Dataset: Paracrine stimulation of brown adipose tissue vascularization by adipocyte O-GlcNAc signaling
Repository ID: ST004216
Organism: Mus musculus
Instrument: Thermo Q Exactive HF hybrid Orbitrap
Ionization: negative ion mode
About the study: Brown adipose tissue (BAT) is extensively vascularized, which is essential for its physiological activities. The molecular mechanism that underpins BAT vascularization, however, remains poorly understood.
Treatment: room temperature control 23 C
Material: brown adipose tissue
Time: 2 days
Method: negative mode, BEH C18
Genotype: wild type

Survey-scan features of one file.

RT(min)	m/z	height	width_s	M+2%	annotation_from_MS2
9.85	481.332	3.4e5	2	-
9.85	297.153	3.4e5	4	-
9.85	391.288	3.1e5	5	12
9.85	746.514	3.0e5	13	-
9.86	112.986	1.3e6	6	1
9.86	590.346	9.9e5	2	5	LPC 20:3, C28H52NO7P [M+HCOO]-
9.86	437.267	7.9e5	2	-
9.87	566.347	5.0e6	3	-	LPC 18:1, C26H52NO7P [M+HCOO]-
9.87	502.293	1.7e6	3	-	LPE 20:3, C25H46NO7P [M-H]-
9.87	473.282	1.4e6	2	-	C28H42O4P-
9.87	463.283	8.7e5	2	-	C23H44O7P-
9.88	608.318	3.1e5	7	-
9.89	540.330	2.9e7	3	4
9.89	315.233	6.5e5	3	-
9.89	135.085	3.1e5	3	-
9.90	327.233	2.2e8	3	3	C22H31O2-
9.90	81.810	2.3e6	3	-
9.90	283.243	1.7e6	2	-	C21H31-
9.90	655.474	1.6e6	2	14	C44H63O4-
9.90	460.283	1.5e6	2	3
9.90	395.220	1.3e6	4	3	C23H32NaO4-
9.90	526.293	1.1e6	3	-	LPE 22:5, C27H46NO7P [M-H]-
9.90	81.810	6.8e5	3	-
9.90	82.060	5.7e5	3	-
9.90	640.348	5.6e5	4	-
9.90	326.832	4.9e5	3	-
9.90	822.568	4.8e5	2	17
9.90	480.309	4.7e5	3	-
9.90	327.631	3.7e5	2	-
9.91	452.278	1.5e7	3	3	LPE 16:0, C21H44NO7P [M-H]-
9.91	363.210	3.7e5	4	35
9.93	463.283	8.8e5	3	-	C23H44O7P-
9.96	303.233	1.4e8	2	2
9.96	279.232	4.5e6	2	-
9.96	371.220	2.6e6	3	-
9.96	75.810	1.4e6	3	-
9.96	75.810	3.9e5	2	-
9.96	76.060	3.1e5	2	-
9.97	566.347	1.4e7	3	4	LPC 18:1, C26H52NO7P [M+HCOO]-
9.97	339.233	7.1e5	2	-
9.97	634.335	5.4e5	3	-
9.97	302.876	4.4e5	3	-
9.98	299.259	4.0e6	2	-	C18H35O3-
9.98	598.336	5.4e5	3	-
9.98	407.256	3.9e5	2	-
9.99	478.294	5.7e7	3	3	LPE 18:1, C23H46NO7P [M-H]-
9.99	347.220	7.0e5	5	-
9.99	119.575	6.2e5	2	-
9.99	277.948	3.5e5	4	-
9.99	506.324	3.0e5	3	-
10.00	279.233	4.1e8	3	1
10.00	325.184	7.2e6	3	4
10.00	311.168	6.3e6	3	4	C17H27O3S-
10.00	339.200	5.7e6	3	3
10.00	325.238	3.2e6	3	-
10.00	297.153	2.6e6	3	3	C16H25O3S-
10.00	559.473	2.1e6	3	9
10.00	390.268	1.1e6	3	-
10.00	279.548	1.1e6	2	-
10.00	802.563	1.1e6	11	-
10.00	546.280	7.9e5	3	-
10.00	70.060	7.1e5	3	-
10.00	265.148	5.1e5	4	-
10.00	70.061	4.4e5	2	-
10.00	96.960	4.3e5	2	-
10.00	399.275	3.5e5	3	-
10.01	278.917	1.3e6	3	-
10.01	110.976	9.8e5	3	-
10.01	219.984	7.0e5	4	37
10.01	280.227	5.4e5	3	-
10.01	279.551	4.9e5	3	-
10.01	204.973	3.2e5	4	-
10.01	375.230	2.9e5	2	-
10.02	599.320	2.8e7	3	6	LPI 18:0, C27H53O12P [M-H]-
10.02	165.019	2.4e6	6	-
10.02	121.030	1.0e6	7	-
10.02	667.308	4.9e5	3	-
10.02	100.934	3.3e5	11	-
10.02	528.308	3.0e5	4	-
10.04	524.299	1.6e6	3	4	LPS 18:0, C24H48NO9P [M-H]-
10.05	112.986	1.1e6	9	-
10.05	511.303	1.0e6	3	4	LPG 18:0, C24H49O9P [M-H]-
10.05	325.275	3.8e5	2	-
10.06	524.335	7.4e5	3	4
10.07	329.249	2.5e7	2	2	C22H33O2-
10.07	267.233	1.4e6	3	1
10.07	397.236	6.0e5	2	-
10.08	436.283	1.8e7	3	3	C21H43NO6P-
10.08	504.270	6.8e5	3	-
10.10	554.347	3.2e5	3	-
10.11	89.024	6.5e5	31	-
10.15	305.248	3.0e7	2	2	C20H34O2 [M-H]-
10.15	462.299	9.1e6	2	3	C23H46NO6P [M-H]-
10.15	325.184	2.4e6	6	4
10.15	311.169	2.2e6	6	4	C17H27O3S-
10.15	339.200	1.7e6	6	4
10.15	297.153	9.0e5	6	-	C16H25O3S-
10.15	373.236	8.8e5	3	-	C21H34NaO4-
10.15	110.976	8.3e5	7	-
10.15	165.979	3.2e5	7	-
10.15	76.313	3.1e5	2	-
10.15	265.148	2.8e5	6	-
10.16	293.175	3.9e5	21	-
10.19	365.246	1.2e6	3	40
10.19	248.960	3.2e5	6	-
10.20	255.233	1.2e7	3	1
10.20	323.220	6.3e5	4	-
10.20	375.275	5.7e5	3	-
10.20	667.533	4.4e5	3	9
10.21	112.986	2.3e6	3	-
10.21	293.248	4.2e5	3	-
10.23	541.457	3.1e5	3	-
10.24	355.264	3.6e6	3	3
10.27	70.313	4.2e5	2	-
10.28	112.986	2.4e6	5	1	C2F3O2-
10.28	121.030	1.2e6	5	-
10.28	828.578	3.8e5	29	-
10.28	417.223	2.9e5	4	-
10.29	281.248	1.5e8	3	2
10.29	311.168	3.7e6	2	4	C17H27O3S-
10.29	325.184	3.3e6	4	4
10.29	165.019	2.6e6	5	1
10.29	339.200	2.4e6	3	4
10.29	377.273	1.9e6	13	-
10.29	349.236	1.8e6	4	2
10.29	70.313	1.5e6	3	-
10.29	297.153	1.4e6	3	4	C16H25O3S-
10.29	563.505	1.1e6	3	7	C36H67O4-
10.29	219.984	6.2e5	4	28
10.29	280.929	6.1e5	3	-
10.29	70.314	4.4e5	3	-
10.29	265.148	3.9e5	4	-
10.29	740.525	3.2e5	7	15
10.29	70.564	3.0e5	3	-
10.29	204.973	2.9e5	4	32
10.29	96.960	2.9e5	2	-
10.30	327.254	2.3e6	3	1
10.30	722.515	3.7e5	6	10
10.30	764.527	3.1e5	13	13
10.31	568.363	1.3e7	3	4	LPC 18:0, C26H54NO7P [M+HCOO]-
10.31	636.350	7.7e5	4	9	C28H56NNaO11P-
10.32	331.264	1.1e7	3	2
10.33	480.309	1.3e7	4	3
10.34	548.296	5.5e5	3	8
10.43	307.264	2.6e6	4	2
10.46	669.580	2.9e5	3	9	C39H77N2O6-
10.47	357.280	3.8e5	4	2
10.50	112.986	1.2e6	3	-	C2F3O2-
10.54	464.315	1.5e6	4	3	C23H47NO6P-
10.55	295.264	6.6e5	4	2
10.55	89.024	6.1e5	4	-
10.57	443.247	3.1e5	3	8
10.62	112.986	1.2e6	5	-
10.69	459.327	5.7e5	4	5
10.71	393.278	7.2e5	5	30
10.71	403.306	3.1e5	5	-
10.73	112.986	1.6e6	10	-	C2F3O2-
10.73	248.960	2.9e5	73	-
10.74	283.264	2.8e6	4	1
10.74	351.252	3.5e5	4	-
10.78	923.508	3.0e5	5	15	C45H81O15P2-
10.81	581.527	3.0e5	10	8
10.83	112.986	1.3e6	19	-	C2F3O2-
10.84	309.280	2.8e6	4	2
10.86	89.024	5.9e5	8	-
10.89	89.024	5.8e5	2	-
10.92	89.024	5.7e5	3	-
10.93	923.508	3.4e5	6	17	C45H81O15P2-
10.98	89.024	6.1e5	5	-
10.99	391.289	7.8e5	8	3
11.04	89.024	6.0e5	11	-
11.21	279.233	7.8e5	30	-
11.22	112.986	1.2e6	4	-	C2F3O2-
11.32	826.563	5.9e5	9	14
11.34	112.986	1.2e6	4	-	C2F3O2-
11.34	232.044	3.5e5	82	-
11.35	89.024	6.4e5	3	-
11.37	89.024	6.1e5	2	-
11.42	89.024	6.2e5	6	-	C3H5O3-
11.43	112.986	1.2e6	7	-	C2F3O2-
11.43	165.019	3.1e5	12	-
11.46	804.579	4.7e5	13	13
11.52	112.986	1.1e6	6	-	C2F3O2-
11.60	89.024	6.1e5	8	-
11.60	165.019	3.3e5	6	-
11.63	165.019	3.4e5	3	-
11.65	790.543	7.9e5	13	13	PE 40:6, C45H78NO8P [M-H]-
11.67	165.019	3.4e5	5	-
11.69	279.233	6.5e5	9	-
11.69	232.044	3.2e5	4	-
11.74	112.986	1.1e6	12	-	C2F3O2-
11.77	232.044	3.4e5	18	-
11.82	89.024	6.1e5	7	-
11.83	279.233	6.0e5	6	-
11.84	112.986	1.2e6	6	-	C2F3O2-
11.88	112.986	1.2e6	6	-	C2F3O2-
11.92	279.233	6.0e5	10	-
11.95	112.986	1.1e6	3	-
11.96	165.019	3.4e5	16	-	C8H5O4-
11.98	762.512	4.5e5	9	12	PE 38:6, C43H74NO8P [M-H]-
12.04	89.024	6.2e5	18	-
12.08	112.986	9.8e5	2	-
12.09	279.233	6.0e5	17	-
12.09	854.596	3.7e5	13	-	PC 38:4, C46H84NO8P [M+HCOO]-
12.14	766.543	6.7e5	13	11
12.16	89.024	6.0e5	3	-
12.17	165.019	3.6e5	6	-
12.25	112.986	9.9e5	3	-
12.33	165.019	3.3e5	15	-
12.33	232.044	3.0e5	18	-
12.33	788.527	4.2e5	9	-	PE 40:7, C45H76NO8P [M-H]-
12.46	830.595	2.9e6	16	12	PC 36:2, C44H84NO8P [M+HCOO]-
12.54	742.541	4.0e5	16	-
12.55	279.233	5.9e5	27	-
12.57	802.564	1.3e6	10	12
12.69	112.986	9.4e5	22	-	C2F3O2-
12.79	232.044	3.0e5	15	-
12.80	165.019	3.8e5	16	-
12.83	112.986	1.0e6	5	-	C2F3O2-
12.83	89.024	6.8e5	20	-
12.84	165.019	1.2e6	2	-
12.84	771.522	3.0e5	5	12
12.85	96.960	5.0e5	2	-
12.86	121.030	1.1e6	6	-
12.88	165.019	2.4e6	7	1
12.92	112.986	5.5e5	7	-	C2F3O2-
12.92	146.966	5.3e5	3	-
12.96	121.030	7.8e5	2	-
12.96	146.966	6.1e5	2	-
13.02	121.030	5.6e5	10	-
13.08	89.024	4.7e5	4	-
13.17	121.030	3.0e5	12	-
13.25	89.024	4.5e5	5	-
13.33	89.024	4.5e5	7	-
13.41	75.009	2.8e5	3	-
13.44	89.024	4.4e5	4	-
13.44	165.019	3.9e5	6	-
13.44	75.009	3.2e5	3	-
13.51	165.019	4.5e5	4	-
13.52	89.024	4.5e5	3	-
13.60	75.009	3.7e5	16	-
13.65	89.024	4.5e5	3	-
13.70	174.956	4.9e5	34	-
13.84	89.024	4.6e5	8	-
13.84	75.009	3.0e5	3	-
13.86	174.956	5.3e5	10	-
13.92	75.009	2.8e5	2	-
14.06	89.024	4.2e5	3	-
14.10	89.024	4.5e5	2	-
14.13	89.024	4.3e5	3	-
14.19	75.009	3.0e5	6	-
14.24	174.956	6.1e5	23	-
14.24	89.024	4.4e5	9	-
14.37	89.024	4.5e5	9	-
14.44	89.024	4.4e5	5	-
14.54	75.009	3.2e5	5	-
14.58	89.024	4.4e5	3	-
14.59	89.024	4.4e5	4	-
14.59	75.009	2.8e5	5	-
14.70	75.009	3.5e5	5	-
14.75	89.024	4.5e5	6	-
14.78	75.009	3.1e5	4	-
14.88	89.024	4.2e5	2	-
14.90	75.009	3.3e5	3	-
14.91	89.024	4.2e5	2	-
